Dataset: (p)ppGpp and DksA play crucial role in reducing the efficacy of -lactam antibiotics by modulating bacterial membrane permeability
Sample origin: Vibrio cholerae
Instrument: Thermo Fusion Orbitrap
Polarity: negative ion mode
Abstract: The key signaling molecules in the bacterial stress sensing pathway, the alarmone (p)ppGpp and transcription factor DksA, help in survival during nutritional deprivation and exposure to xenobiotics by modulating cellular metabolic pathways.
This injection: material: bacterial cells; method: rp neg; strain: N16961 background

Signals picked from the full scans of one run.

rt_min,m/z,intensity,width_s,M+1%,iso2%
3.47,275.9062,9.9e3,80,-,-
3.47,424.8183,8.6e3,69,-,-
3.47,243.9563,6.2e3,78,-,-
3.47,492.8057,5.0e3,80,-,-
3.47,146.9340,4.7e3,39,-,-
3.47,361.8724,4.6e3,120,-,-
3.47,350.9283,3.8e3,12,-,-
3.47,92.0097,3.7e3,46,-,-
3.47,514.8934,3.6e3,58,-,-
3.47,186.9340,3.4e3,19,-,-
3.50,353.8961,1.7e4,168,-,-
3.50,362.9411,5.6e3,71,-,-
3.50,225.9267,4.3e3,65,-,-
3.50,196.9439,4.3e3,39,-,-
3.50,420.8689,3.7e3,11,-,-
3.50,327.8774,3.3e3,48,-,-
3.50,297.8273,3.2e3,18,-,-
3.50,469.9132,2.9e3,9,-,-
3.53,307.8907,1.5e4,170,-,-
3.53,90.9954,1.1e4,34,-,-
3.53,370.8864,5.8e3,76,-,-
3.53,263.8558,5.2e3,39,-,-
3.53,140.0352,3.8e3,25,-,-
3.53,343.9063,3.1e3,14,-,-
3.53,171.0063,2.6e3,34,-,-
3.53,438.8739,2.4e3,12,-,-
3.53,292.8964,2.2e3,7,-,-
3.56,367.0622,2.4e4,7,-,-
3.56,418.0597,1.1e4,7,-,-
3.56,283.0816,8.2e3,7,-,-
3.56,269.8452,7.2e3,134,-,-
3.56,174.8871,4.6e3,12,-,-
3.56,182.9193,4.0e3,21,-,-
3.59,91.0136,1.6e4,46,-,-
3.59,148.0614,7.5e3,74,-,-
3.59,388.8914,7.2e3,65,-,-
3.59,91.2349,5.8e3,19,-,-
3.59,170.9442,5.6e3,39,-,-
3.59,157.8629,4.9e3,78,-,-
3.59,664.2694,4.3e3,16,-,-
